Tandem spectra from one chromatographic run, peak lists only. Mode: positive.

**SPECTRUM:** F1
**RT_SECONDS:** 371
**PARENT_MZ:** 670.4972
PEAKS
[667.396]=100
[329.163]=88
[145.104]=85
[226.952]=85
[595.809]=83
[602.749]=83
[472.245]=80
[389.175]=79
[668.413]=76
[226.991]=73
[231.141]=73
[271.079]=71
[219.123]=70
[228.093]=70
[300.887]=70
[668.691]=70
[331.174]=68
[272.134]=65
//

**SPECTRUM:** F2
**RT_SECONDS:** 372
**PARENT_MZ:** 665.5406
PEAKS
[280.142]=100
[648.346]=98
[281.140]=57
[366.180]=54
[223.102]=50
[236.131]=40
[224.081]=40
[224.108]=40
[310.130]=40
[618.517]=40
[245.131]=38
[551.344]=37
[133.085]=36
[247.198]=36
[455.231]=36
[472.911]=36
[188.135]=34
[661.461]=34
//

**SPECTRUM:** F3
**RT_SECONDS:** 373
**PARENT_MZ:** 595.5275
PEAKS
[509.275]=100
[451.118]=51
[454.281]=49
[493.775]=49
[257.130]=47
[315.154]=47
[434.672]=47
[395.330]=46
[117.044]=44
[352.891]=44
[469.249]=43
[363.256]=42
[200.104]=41
[360.867]=41
[380.280]=41
[95.081]=41
[126.935]=41
[246.126]=41
//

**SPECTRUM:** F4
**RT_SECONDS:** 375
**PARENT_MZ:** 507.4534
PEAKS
[155.060]=100
[335.175]=100
[373.252]=100
[484.744]=98
[243.118]=93
[242.196]=91
[465.829]=91
[256.098]=89
[184.107]=87
[238.959]=87
[156.050]=85
[142.062]=84
[135.002]=82
[360.157]=82
[378.893]=80
[421.199]=80
[397.302]=78
[313.215]=75
//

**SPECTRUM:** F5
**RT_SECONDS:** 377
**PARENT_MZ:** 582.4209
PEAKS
[379.219]=100
[302.141]=78
[375.011]=78
[242.928]=76
[380.018]=76
[462.863]=74
[496.193]=74
[226.953]=72
[201.091]=70
[446.895]=70
[464.247]=68
[507.205]=68
[517.297]=68
[149.984]=65
[580.368]=61
//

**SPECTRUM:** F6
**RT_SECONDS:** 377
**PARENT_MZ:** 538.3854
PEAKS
[357.300]=100
[248.021]=93
[213.040]=88
[522.587]=83
[199.090]=81
[357.828]=79
[436.205]=79
[509.996]=79
[237.078]=76
[536.321]=72
[314.276]=67
[346.119]=67
[367.902]=67
[259.113]=65
[265.246]=65
[453.159]=65
[226.953]=64
[442.858]=64
//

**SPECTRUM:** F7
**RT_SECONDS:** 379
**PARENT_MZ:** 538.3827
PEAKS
[535.332]=100
[265.251]=82
[149.132]=78
[225.102]=75
[445.711]=69
[510.002]=69
[266.263]=66
[507.498]=65
[357.923]=62
[478.133]=62
[528.266]=60
[223.094]=58
[356.111]=58
[496.141]=58
[507.803]=58
[357.310]=57
[359.302]=57
[515.449]=57
//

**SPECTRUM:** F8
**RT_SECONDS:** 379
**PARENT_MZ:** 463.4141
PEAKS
[215.089]=100
[199.933]=53
[155.068]=50
[329.186]=46
[337.163]=44
[360.094]=44
[171.062]=43
[111.045]=41
[327.931]=40
[158.992]=38
[460.777]=38
[181.030]=38
[156.088]=37
[199.099]=37
[378.194]=37
[186.084]=36
[196.797]=36
[96.063]=35
//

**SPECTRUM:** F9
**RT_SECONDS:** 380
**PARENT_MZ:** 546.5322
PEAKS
[529.373]=100
[403.229]=44
[147.082]=38
[530.374]=38
[247.205]=33
[183.092]=31
[291.230]=25
[283.276]=23
[209.115]=21
[188.076]=21
[165.090]=21
[311.711]=19
[335.258]=19
[133.088]=19
[175.109]=19
[219.033]=18
[243.121]=18
[353.948]=18
//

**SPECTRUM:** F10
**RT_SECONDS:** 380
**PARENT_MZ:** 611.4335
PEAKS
[596.260]=100
[567.265]=68
[597.260]=58
[495.240]=58
[523.252]=52
[524.245]=43
[539.226]=37
[496.239]=33
[521.248]=31
[510.248]=29
[567.716]=27
[517.675]=26
[537.248]=26
[609.370]=26
[220.930]=25
[405.212]=25
[452.246]=25
[477.216]=23
//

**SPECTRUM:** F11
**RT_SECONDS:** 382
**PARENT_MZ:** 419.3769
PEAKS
[252.154]=100
[338.884]=91
[340.311]=84
[221.081]=79
[227.097]=76
[293.132]=76
[356.183]=76
[403.188]=75
[190.892]=72
[417.234]=70
[111.085]=69
[155.068]=63
[225.042]=63
[234.119]=63
[357.837]=63
[168.951]=61
[237.029]=61
[340.997]=61
//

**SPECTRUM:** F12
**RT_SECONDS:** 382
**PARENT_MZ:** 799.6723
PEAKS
[129.057]=100
[271.155]=88
[598.890]=81
[275.131]=75
[626.368]=75
[795.507]=72
[171.081]=67
[214.912]=67
[456.321]=67
[313.265]=66
[684.844]=66
[155.103]=64
[226.953]=64
[390.886]=63
[441.872]=63
[234.119]=61
[469.015]=61
[496.297]=61
//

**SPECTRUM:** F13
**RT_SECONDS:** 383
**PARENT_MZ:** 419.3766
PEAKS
[293.131]=100
[411.741]=93
[417.249]=90
[410.922]=79
[168.036]=75
[260.146]=75
[171.000]=69
[282.914]=68
[181.102]=66
[380.224]=65
[399.170]=65
[378.933]=63
[125.089]=62
[415.188]=62
[144.035]=61
[412.250]=61
[171.073]=59
[308.731]=58
//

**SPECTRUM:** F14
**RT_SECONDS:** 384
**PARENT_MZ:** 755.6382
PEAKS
[589.496]=100
[257.118]=98
[753.410]=93
[560.346]=86
[226.953]=83
[198.175]=81
[446.260]=81
[449.017]=81
[179.069]=80
[396.316]=80
[651.861]=80
[271.131]=78
[503.354]=78
[107.971]=76
[333.255]=76
[341.139]=76
[361.257]=76
[661.687]=76
//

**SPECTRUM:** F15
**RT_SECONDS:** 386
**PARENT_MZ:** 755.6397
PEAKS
[753.434]=100
[753.492]=97
[409.281]=86
[307.068]=83
[185.132]=80
[644.833]=78
[313.171]=77
[362.926]=75
[137.060]=70
[385.189]=70
[226.948]=68
[419.238]=68
[679.424]=68
[262.080]=67
[686.371]=67
[361.241]=65
[401.194]=65
[672.732]=65
//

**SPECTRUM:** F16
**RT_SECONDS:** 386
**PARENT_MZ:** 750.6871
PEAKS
[276.206]=100
[353.242]=96
[588.478]=85
[548.884]=84
[177.112]=81
[428.216]=79
[669.267]=79
[447.167]=75
[409.120]=72
[502.871]=72
[570.469]=72
[171.116]=71
[90.976]=69
[386.228]=68
[320.228]=66
[362.911]=66
[683.231]=66
[175.092]=65
//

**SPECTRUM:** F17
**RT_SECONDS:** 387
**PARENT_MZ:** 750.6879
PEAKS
[233.190]=100
[301.145]=74
[600.285]=74
[123.116]=72
[297.143]=69
[268.956]=68
[733.429]=68
[117.089]=67
[499.793]=65
[457.760]=62
[576.081]=62
[730.883]=62
[197.134]=61
[351.219]=61
[148.118]=60
[401.158]=60
[728.362]=58
[333.294]=57
//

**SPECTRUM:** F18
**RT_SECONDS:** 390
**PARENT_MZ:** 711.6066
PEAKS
[707.481]=100
[183.120]=93
[226.949]=77
[651.545]=64
[699.958]=64
[187.056]=61
[158.959]=59
[709.231]=59
[709.464]=56
[376.258]=55
[597.271]=55
[132.984]=54
[181.053]=54
[541.456]=54
[301.111]=53
[329.209]=53
[490.584]=53
[651.438]=53
//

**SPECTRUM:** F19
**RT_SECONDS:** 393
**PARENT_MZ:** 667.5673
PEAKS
[221.177]=100
[165.052]=90
[294.938]=90
[665.416]=88
[604.930]=86
[227.117]=84
[387.242]=84
[244.144]=82
[362.919]=82
[347.144]=81
[598.273]=81
[648.937]=79
[167.108]=77
[184.080]=77
[281.135]=77
[563.236]=77
[158.964]=75
[227.138]=75
//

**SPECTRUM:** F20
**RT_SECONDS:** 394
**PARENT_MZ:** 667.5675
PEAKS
[664.446]=100
[202.096]=86
[366.292]=73
[257.149]=72
[323.147]=70
[147.116]=67
[607.371]=65
[626.403]=59
[523.258]=58
[282.902]=50
[339.193]=50
[175.095]=49
[207.119]=48
[285.125]=48
[524.716]=48
[319.186]=47
[331.147]=47
[523.213]=47
//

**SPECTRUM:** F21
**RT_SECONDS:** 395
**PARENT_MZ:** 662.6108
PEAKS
[233.190]=100
[319.242]=99
[422.704]=85
[165.105]=84
[277.210]=82
[269.139]=81
[151.065]=78
[377.252]=78
[222.223]=70
[495.261]=66
[504.313]=66
[332.187]=64
[410.082]=63
[518.354]=63
[135.115]=61
[217.197]=61
[299.190]=61
[303.151]=61
//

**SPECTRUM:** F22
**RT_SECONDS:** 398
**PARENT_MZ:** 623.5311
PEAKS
[262.922]=100
[423.417]=96
[165.121]=95
[565.259]=93
[252.955]=89
[496.937]=89
[455.304]=87
[589.782]=87
[414.936]=85
[246.954]=84
[257.092]=84
[345.160]=82
[527.185]=82
[174.138]=80
[243.122]=80
[256.073]=80
[323.198]=80
[216.097]=78
//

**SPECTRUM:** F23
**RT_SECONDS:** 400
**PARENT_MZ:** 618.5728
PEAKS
[219.123]=100
[313.277]=63
[562.840]=58
[185.026]=56
[266.125]=56
[277.269]=54
[500.220]=54
[440.190]=53
[487.249]=53
[602.399]=53
[277.223]=51
[450.219]=49
[315.193]=48
[551.722]=48
[600.031]=48
[616.312]=48
[192.124]=47
[439.535]=47
//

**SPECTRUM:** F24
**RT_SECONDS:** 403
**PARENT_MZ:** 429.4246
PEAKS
[427.229]=100
[427.295]=92
[226.952]=85
[155.110]=60
[369.116]=60
[99.042]=52
[275.169]=52
[153.052]=49
[369.238]=49
[323.201]=48
[411.300]=36
//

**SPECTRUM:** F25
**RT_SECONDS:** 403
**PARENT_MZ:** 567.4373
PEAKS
[565.374]=100
[421.234]=30
[435.255]=22
[479.244]=21
[494.268]=21
[480.248]=19
[100.122]=16
[158.963]=15
[293.175]=15
[319.706]=15
[321.879]=15
[362.927]=15
[200.101]=15
[495.264]=14
[184.885]=14
[223.120]=14
[363.203]=14
[488.185]=13
//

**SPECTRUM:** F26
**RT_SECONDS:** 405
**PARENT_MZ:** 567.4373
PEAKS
[479.243]=100
[421.238]=88
[494.270]=83
[422.242]=80
[565.375]=69
[538.256]=47
[495.268]=40
[393.206]=33
[507.269]=33
[476.248]=30
[471.195]=29
[465.239]=28
[539.263]=28
[467.260]=27
[387.082]=27
[186.086]=26
[420.234]=26
[111.040]=23
//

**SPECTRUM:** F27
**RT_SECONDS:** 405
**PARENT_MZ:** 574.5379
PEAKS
[528.241]=100
[261.147]=91
[505.557]=89
[229.137]=83
[572.359]=83
[259.199]=82
[197.073]=78
[369.954]=78
[198.097]=76
[165.088]=74
[411.312]=74
[456.221]=74
[385.174]=72
[445.260]=72
[467.223]=70
[519.330]=70
[571.332]=70
[518.990]=69
//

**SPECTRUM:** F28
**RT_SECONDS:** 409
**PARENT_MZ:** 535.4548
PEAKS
[449.224]=100
[470.190]=77
[506.811]=70
[214.075]=69
[266.246]=68
[288.922]=66
[199.168]=65
[396.193]=65
[364.186]=64
[404.686]=64
[193.049]=62
[427.793]=62
[506.242]=62
[150.064]=60
[238.968]=60
[183.110]=58
[261.115]=58
[315.151]=58
//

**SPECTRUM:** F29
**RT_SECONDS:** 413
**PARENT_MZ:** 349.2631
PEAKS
[333.268]=100
[320.079]=67
[268.895]=58
[347.270]=56
[161.126]=53
[102.995]=52
[270.329]=52
[286.111]=51
[261.144]=48
[315.193]=46
[193.113]=45
[282.910]=44
[285.234]=44
[257.160]=42
[123.076]=41
[151.080]=41
[211.147]=41
[143.086]=40
//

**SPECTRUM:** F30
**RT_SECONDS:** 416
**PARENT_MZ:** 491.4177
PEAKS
[289.920]=100
[154.063]=78
[139.043]=77
[356.904]=73
[247.119]=68
[491.420]=65
[127.112]=64
[339.333]=63
[391.832]=62
[228.089]=60
[169.047]=58
[355.231]=56
[199.111]=55
[230.899]=55
[239.245]=55
[288.918]=55
[288.945]=54
[431.988]=54
//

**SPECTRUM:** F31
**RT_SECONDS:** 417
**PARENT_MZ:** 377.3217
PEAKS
[375.246]=100
[300.986]=43
[377.318]=37
[353.795]=34
[146.112]=34
[161.136]=34
[307.141]=32
[349.096]=32
[279.053]=29
[316.150]=29
[173.815]=28
[315.163]=28
[174.132]=28
[339.226]=28
[193.173]=27
[209.960]=27
[321.207]=27
[294.105]=26
//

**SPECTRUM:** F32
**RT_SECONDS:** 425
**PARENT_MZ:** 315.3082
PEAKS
[283.206]=100
[313.159]=52
[313.268]=44
[233.162]=38
[265.193]=38
[184.152]=35
[240.082]=33
[275.118]=33
[257.094]=32
[258.281]=32
[203.142]=31
[209.137]=31
[259.166]=31
[284.207]=31
[192.894]=29
[215.142]=29
[135.110]=29
[187.148]=29
//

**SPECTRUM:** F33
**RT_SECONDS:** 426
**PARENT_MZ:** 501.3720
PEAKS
[441.224]=100
[381.202]=91
[442.224]=75
[321.175]=28
[413.227]=27
[382.209]=26
[109.100]=21
[443.234]=19
[463.288]=16
[261.155]=15
[465.247]=15
[481.929]=15
[439.436]=15
[226.947]=15
[205.047]=14
[248.107]=14
[145.101]=13
[147.116]=13
//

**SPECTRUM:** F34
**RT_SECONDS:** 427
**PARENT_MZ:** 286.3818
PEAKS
[284.332]=100
[127.150]=37
[258.129]=34
[253.816]=34
[201.165]=33
[119.089]=32
[133.043]=32
[187.055]=32
[106.091]=31
[232.919]=31
[269.217]=30
[247.081]=29
[144.075]=29
[215.050]=29
[243.165]=29
[181.154]=28
[220.933]=28
[173.120]=25
//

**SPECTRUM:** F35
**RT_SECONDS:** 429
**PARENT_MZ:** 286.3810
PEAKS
[284.327]=100
[144.082]=42
[281.742]=42
[86.939]=39
[265.926]=35
[123.117]=34
[176.025]=33
[284.051]=33
[202.067]=33
[173.162]=30
[197.125]=29
[254.162]=29
[144.101]=29
[220.934]=29
[241.879]=29
[284.192]=25
[189.127]=25
[147.112]=23
//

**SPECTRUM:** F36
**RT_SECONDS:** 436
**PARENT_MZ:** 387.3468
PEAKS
[385.235]=100
[385.291]=54
[359.269]=45
[153.088]=43
[128.965]=43
[333.253]=41
[143.109]=40
[342.189]=40
[384.707]=40
[331.157]=39
[311.247]=38
[312.329]=37
[330.324]=37
[129.053]=36
[314.185]=36
[249.105]=35
[283.179]=35
[271.159]=32
//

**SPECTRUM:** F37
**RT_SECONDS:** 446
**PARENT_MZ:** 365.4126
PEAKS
[363.160]=100
[129.066]=99
[142.077]=86
[152.077]=69
[211.179]=69
[362.694]=67
[155.088]=66
[301.207]=64
[159.113]=62
[286.306]=60
[318.188]=60
[157.099]=58
[95.087]=57
[327.108]=53
[109.101]=49
[260.973]=49
[185.140]=48
[97.082]=47
//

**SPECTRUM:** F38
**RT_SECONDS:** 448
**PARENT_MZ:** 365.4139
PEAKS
[157.102]=100
[159.114]=82
[363.241]=62
[123.114]=49
[97.104]=48
[334.206]=46
[281.188]=44
[95.095]=42
[284.283]=41
[133.102]=40
[160.123]=39
[189.040]=39
[315.181]=39
[280.089]=38
[155.080]=37
[161.127]=37
[342.094]=37
[173.208]=36
//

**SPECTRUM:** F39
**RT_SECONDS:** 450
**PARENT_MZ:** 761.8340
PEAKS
[392.314]=100
[262.178]=44
[250.179]=15
[393.323]=14
[393.197]=13
[518.210]=11
[401.224]=11
[321.141]=10
[759.328]=9
[443.213]=9
[760.332]=8
[294.943]=8
[488.189]=8
[222.111]=8
[333.139]=8
[394.954]=8
[541.321]=8
[562.867]=8
//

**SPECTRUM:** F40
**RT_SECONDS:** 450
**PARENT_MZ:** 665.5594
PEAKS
[662.445]=100
[550.260]=85
[374.294]=83
[663.344]=83
[369.101]=80
[409.154]=72
[215.098]=67
[304.765]=67
[244.895]=65
[333.237]=64
[497.302]=62
[663.826]=61
[248.125]=59
[466.408]=59
[506.142]=59
[538.958]=58
[549.252]=57
[239.242]=56
//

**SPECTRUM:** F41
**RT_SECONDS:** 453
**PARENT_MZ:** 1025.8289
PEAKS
[827.440]=100
[226.947]=89
[979.553]=83
[660.360]=80
[731.383]=80
[217.097]=67
[922.549]=67
[288.921]=61
[226.024]=58
[421.297]=58
[701.380]=58
[332.212]=57
[565.455]=55
[313.273]=54
[335.091]=52
[364.147]=52
[665.381]=52
[283.177]=51
//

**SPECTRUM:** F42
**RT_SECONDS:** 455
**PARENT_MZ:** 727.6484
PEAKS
[374.299]=100
[375.303]=31
[177.065]=9
[639.289]=9
[481.292]=9
[576.670]=9
[184.891]=8
[658.349]=8
[278.253]=8
[321.200]=8
[325.831]=8
[644.465]=8
[226.946]=8
[657.420]=8
[177.112]=8
[314.270]=8
[343.176]=8
[358.907]=7
//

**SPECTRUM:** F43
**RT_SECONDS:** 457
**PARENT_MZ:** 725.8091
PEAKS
[374.303]=100
[375.305]=42
[313.265]=12
[321.674]=9
[391.283]=8
[529.331]=8
[397.173]=8
[722.665]=8
[199.027]=8
[332.113]=8
[435.225]=8
[259.144]=7
[598.726]=7
[137.095]=7
[415.197]=7
[564.101]=7
[143.072]=7
[185.102]=7
//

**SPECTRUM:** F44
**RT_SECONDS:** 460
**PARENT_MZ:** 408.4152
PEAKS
[348.287]=100
[349.179]=97
[321.120]=78
[133.060]=66
[182.058]=61
[172.111]=59
[349.285]=59
[406.240]=59
[347.264]=58
[272.983]=57
[275.203]=57
[361.239]=57
[391.286]=57
[156.951]=55
[208.015]=55
[350.288]=55
[134.051]=54
[216.113]=54
//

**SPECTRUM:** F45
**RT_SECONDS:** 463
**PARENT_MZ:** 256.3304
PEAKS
[209.966]=100
[212.171]=94
[193.906]=85
[131.963]=83
[212.230]=81
[131.105]=79
[182.165]=79
[183.139]=77
[202.927]=77
[195.088]=72
[161.864]=70
[215.082]=70
[188.973]=68
//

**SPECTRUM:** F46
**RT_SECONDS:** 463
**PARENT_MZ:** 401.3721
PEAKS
[399.248]=100
[311.275]=41
[325.180]=39
[133.108]=38
[398.295]=37
[353.884]=36
[272.129]=35
[287.202]=35
[380.204]=35
[277.158]=33
[172.127]=32
[258.106]=32
[153.020]=31
[239.231]=31
[287.892]=30
[399.194]=29
[312.364]=29
[383.217]=27
//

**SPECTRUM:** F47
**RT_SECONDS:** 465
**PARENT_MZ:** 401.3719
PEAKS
[370.755]=100
[127.113]=98
[313.254]=94
[279.871]=92
[227.068]=89
[298.120]=89
[349.288]=89
[287.194]=87
[183.112]=79
[242.923]=79
[285.124]=79
[314.844]=77
[335.679]=77
[207.015]=75
[288.203]=74
[102.953]=72
[363.690]=72
[255.219]=70
//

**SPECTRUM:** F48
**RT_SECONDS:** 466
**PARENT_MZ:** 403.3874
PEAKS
[401.265]=100
[359.262]=23
[291.238]=16
[238.979]=15
[336.204]=13
[360.253]=13
[175.150]=12
[344.238]=12
[164.008]=12
[391.164]=11
[222.967]=11
[247.168]=11
[170.100]=11
[351.235]=11
[374.970]=11
[397.391]=11
[350.177]=10
[260.233]=10
//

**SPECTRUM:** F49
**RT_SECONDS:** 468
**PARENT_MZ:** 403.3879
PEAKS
[401.271]=100
[359.251]=43
[276.076]=37
[349.192]=35
[273.234]=35
[304.052]=33
[207.061]=32
[314.118]=32
[127.046]=31
[269.864]=30
[234.123]=29
[283.830]=29
[293.027]=28
[345.155]=28
[327.924]=27
[361.289]=27
[399.262]=27
[165.088]=27
//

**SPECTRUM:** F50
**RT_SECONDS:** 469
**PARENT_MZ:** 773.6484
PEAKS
[771.486]=100
[226.952]=67
[431.924]=40
[357.156]=36
[205.085]=35
[186.108]=34
[337.250]=34
[215.170]=33
[488.860]=32
[481.798]=31
[382.206]=30
[362.944]=29
[470.334]=29
[597.341]=29
[265.958]=28
[483.893]=28
[629.307]=28
[494.759]=28
//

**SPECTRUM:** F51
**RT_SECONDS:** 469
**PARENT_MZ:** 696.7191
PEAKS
[693.468]=100
[223.143]=60
[396.235]=59
[488.877]=59
[103.040]=57
[223.016]=54
[171.080]=48
[434.156]=48
[416.195]=47
[374.224]=46
[226.952]=45
[387.205]=45
[414.225]=45
[397.233]=44
[492.880]=44
[627.377]=44
[693.415]=44
[361.044]=42
//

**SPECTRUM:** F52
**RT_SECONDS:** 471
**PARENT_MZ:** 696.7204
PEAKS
[314.277]=100
[401.263]=83
[424.912]=68
[267.057]=65
[621.871]=65
[213.109]=63
[133.987]=62
[205.091]=62
[305.246]=62
[566.443]=62
[407.240]=60
[353.207]=59
[223.128]=57
[346.216]=55
[569.307]=54
[358.138]=52
[359.212]=52
[665.397]=51
//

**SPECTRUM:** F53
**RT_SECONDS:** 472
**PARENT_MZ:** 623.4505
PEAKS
[561.248]=100
[562.252]=52
[564.264]=13
[517.259]=12
[574.256]=11
[563.258]=10
[546.264]=10
[447.219]=9
[561.309]=9
[535.266]=9
[565.271]=8
[518.267]=8
[573.250]=8
[219.043]=7
[474.207]=7
[579.288]=7
[251.144]=6
[533.255]=6
//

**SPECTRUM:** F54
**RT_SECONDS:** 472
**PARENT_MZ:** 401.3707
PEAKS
[399.311]=100
[399.206]=63
[200.977]=53
[309.862]=47
[363.000]=46
[265.972]=43
[285.229]=43
[344.877]=43
[128.952]=42
[285.881]=42
[357.246]=42
[183.007]=39
[87.887]=38
[351.105]=38
[257.225]=34
[401.371]=32
[355.223]=29
//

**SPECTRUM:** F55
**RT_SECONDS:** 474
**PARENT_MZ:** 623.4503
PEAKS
[561.249]=100
[562.252]=43
[563.249]=16
[533.254]=15
[517.253]=14
[561.339]=13
[518.266]=13
[604.519]=11
[237.901]=10
[252.875]=10
[590.769]=10
[294.212]=9
[320.081]=9
[192.941]=9
[473.192]=9
[621.331]=9
[352.889]=9
[546.257]=9
//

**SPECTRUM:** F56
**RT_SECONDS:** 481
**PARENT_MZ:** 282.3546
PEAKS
[247.242]=100
[265.252]=97
[163.146]=55
[266.256]=46
[177.163]=40
[111.113]=31
[142.123]=30
[153.125]=30
[167.142]=27
[248.244]=27
[149.130]=24
[82.935]=21
[114.128]=20
[128.107]=19
[170.152]=18
[97.097]=18
[241.881]=18
[270.169]=18
//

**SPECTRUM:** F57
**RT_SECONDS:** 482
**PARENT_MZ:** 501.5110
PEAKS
[226.948]=100
[499.235]=39
[499.318]=32
[437.247]=29
[305.174]=28
[350.183]=28
[365.268]=26
[498.275]=26
[495.273]=26
[155.979]=25
[161.140]=24
[325.875]=24
[333.203]=23
[433.232]=23
[486.400]=23
[465.316]=22
[484.269]=22
[245.094]=21
//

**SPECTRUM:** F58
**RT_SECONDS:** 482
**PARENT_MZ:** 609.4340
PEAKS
[559.240]=100
[531.236]=92
[476.224]=73
[518.239]=68
[577.243]=68
[503.234]=58
[475.231]=57
[551.260]=55
[274.124]=54
[485.227]=53
[548.262]=52
[566.269]=52
[550.253]=49
[335.098]=48
[607.293]=46
[121.073]=45
[342.153]=44
[520.248]=44
//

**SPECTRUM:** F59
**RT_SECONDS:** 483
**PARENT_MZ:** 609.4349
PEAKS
[550.254]=100
[591.259]=65
[521.251]=65
[503.237]=63
[515.248]=62
[531.235]=61
[560.237]=59
[559.228]=49
[476.219]=45
[475.212]=37
[486.206]=32
[551.259]=32
[592.267]=30
[477.224]=28
[549.248]=27
[478.225]=26
[459.212]=25
[485.235]=25
//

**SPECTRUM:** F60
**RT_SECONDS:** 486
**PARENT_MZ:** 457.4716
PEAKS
[203.991]=100
[424.961]=92
[175.113]=87
[255.940]=87
[319.834]=87
[307.927]=85
[203.038]=78
[328.287]=78
[455.247]=78
[322.133]=75
[374.198]=72
[327.123]=68
[387.238]=68
[388.845]=68
[417.334]=68
[450.210]=68
[434.091]=67
[155.022]=63
//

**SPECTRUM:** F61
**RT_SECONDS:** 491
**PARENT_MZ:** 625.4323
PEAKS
[465.224]=100
[538.260]=84
[566.241]=78
[623.376]=74
[451.211]=70
[466.233]=66
[537.247]=60
[565.240]=58
[503.227]=42
[493.262]=40
[608.245]=36
[375.284]=34
[492.209]=34
[523.231]=34
[504.242]=33
[313.269]=31
[494.261]=31
[408.225]=29
//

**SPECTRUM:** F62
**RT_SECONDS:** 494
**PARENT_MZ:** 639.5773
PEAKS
[637.300]=100
[561.245]=53
[562.253]=49
[563.258]=14
[313.204]=14
[385.228]=12
[174.098]=11
[218.112]=11
[554.307]=10
[277.177]=9
[325.240]=9
[161.095]=9
[204.976]=9
[532.202]=9
[448.257]=9
[563.055]=9
[611.502]=9
[269.114]=8
//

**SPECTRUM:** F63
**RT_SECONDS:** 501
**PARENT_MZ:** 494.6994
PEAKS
[288.920]=100
[226.947]=90
[291.222]=85
[200.060]=79
[303.162]=79
[364.250]=77
[245.069]=76
[381.822]=76
[303.897]=68
[460.214]=68
[233.148]=63
[313.267]=63
[318.252]=63
[410.738]=62
[454.287]=61
[480.707]=61
[233.106]=59
[263.151]=59
//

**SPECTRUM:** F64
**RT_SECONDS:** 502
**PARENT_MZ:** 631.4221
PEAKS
[537.223]=100
[539.236]=84
[538.226]=80
[226.951]=53
[581.207]=52
[498.941]=48
[367.191]=45
[613.235]=45
[564.376]=42
[339.879]=41
[216.932]=37
[430.929]=37
[488.235]=37
[386.204]=37
[628.393]=37
[511.238]=36
[227.193]=34
[362.928]=34
//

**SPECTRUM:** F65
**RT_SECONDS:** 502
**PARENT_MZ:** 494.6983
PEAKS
[226.948]=100
[288.921]=80
[270.326]=76
[492.209]=66
[158.963]=64
[479.269]=64
[278.805]=63
[242.054]=59
[382.098]=59
[222.951]=57
[430.924]=57
[463.288]=57
[217.081]=54
[459.045]=54
[457.333]=53
[358.180]=50
//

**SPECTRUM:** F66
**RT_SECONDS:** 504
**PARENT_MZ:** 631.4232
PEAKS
[537.219]=100
[538.229]=62
[581.211]=52
[555.233]=37
[362.931]=35
[337.137]=33
[426.286]=32
[533.245]=30
[210.074]=29
[97.034]=28
[240.139]=26
[447.258]=25
[587.272]=25
[341.852]=24
[537.303]=23
[265.137]=23
[189.043]=22
[550.257]=22
//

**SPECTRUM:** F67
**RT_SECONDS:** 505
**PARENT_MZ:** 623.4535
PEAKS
[299.194]=100
[551.263]=93
[515.238]=87
[577.234]=86
[533.253]=81
[476.214]=80
[583.401]=75
[541.226]=74
[502.217]=69
[552.257]=69
[560.234]=69
[499.215]=63
[503.229]=63
[620.494]=63
[215.113]=62
[459.211]=62
[553.247]=62
[521.283]=61
//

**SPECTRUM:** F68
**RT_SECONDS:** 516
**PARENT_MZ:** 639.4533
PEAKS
[538.258]=100
[566.250]=45
[565.243]=40
[521.254]=37
[466.234]=33
[493.259]=32
[523.228]=32
[524.234]=29
[547.226]=26
[465.226]=26
[539.259]=25
[503.244]=25
[451.206]=23
[537.249]=21
[434.243]=21
[492.211]=20
[476.221]=19
[637.276]=19
//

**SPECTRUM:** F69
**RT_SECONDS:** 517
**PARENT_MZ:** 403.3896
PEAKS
[401.267]=100
[382.402]=80
[162.107]=72
[95.085]=71
[265.964]=65
[306.867]=65
[246.105]=56
[349.171]=56
[401.198]=53
[235.067]=47
[357.229]=46
//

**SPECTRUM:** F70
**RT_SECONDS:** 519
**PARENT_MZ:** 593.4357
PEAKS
[533.254]=100
[534.259]=53
[460.225]=26
[461.232]=19
[505.223]=16
[447.218]=12
[506.221]=10
[535.262]=10
[462.236]=9
[591.259]=9
[492.247]=8
[487.246]=8
[565.283]=8
[473.233]=6
[445.208]=6
[566.283]=6
[561.253]=5
[433.240]=5
//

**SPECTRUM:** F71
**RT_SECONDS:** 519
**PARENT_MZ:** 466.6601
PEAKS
[464.308]=100
[464.273]=85
[201.131]=72
[464.677]=66
[226.947]=63
[421.126]=61
[268.146]=58
[242.281]=57
[464.793]=57
[401.246]=55
[333.244]=53
[423.289]=53
[444.230]=51
[271.201]=49
[464.363]=43
[464.375]=42
//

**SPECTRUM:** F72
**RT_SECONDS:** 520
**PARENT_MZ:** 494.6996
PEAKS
[295.192]=100
[226.965]=90
[188.104]=85
[485.335]=85
[492.801]=82
[414.230]=80
[488.737]=78
[242.285]=75
[447.966]=73
[101.962]=70
[316.862]=70
[131.085]=68
[270.307]=68
[147.085]=67
[254.138]=67
[268.097]=67
[271.069]=67
[333.127]=67
//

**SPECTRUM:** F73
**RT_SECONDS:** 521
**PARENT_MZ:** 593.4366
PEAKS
[533.255]=100
[534.261]=44
[461.233]=21
[460.228]=19
[505.225]=14
[535.262]=12
[564.240]=8
[565.279]=7
[462.241]=7
[431.188]=7
[447.216]=7
[492.249]=6
[432.189]=5
[490.268]=4
[547.287]=4
[434.245]=4
[459.225]=4
[563.227]=4
//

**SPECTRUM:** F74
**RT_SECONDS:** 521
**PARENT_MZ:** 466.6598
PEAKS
[248.210]=100
[323.170]=95
[401.246]=95
[464.262]=88
[240.287]=84
[254.297]=84
[133.083]=82
[463.769]=79
[420.192]=77
[456.802]=72
[334.243]=63
[349.856]=61
[464.307]=51
//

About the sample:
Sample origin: Cyanobacteria
MS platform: maXis
Preparation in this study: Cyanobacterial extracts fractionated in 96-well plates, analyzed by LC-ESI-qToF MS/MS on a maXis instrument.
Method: LC-ESI-qToF MS/MS, maXis
Dataset: Cyanobacteria
MassIVE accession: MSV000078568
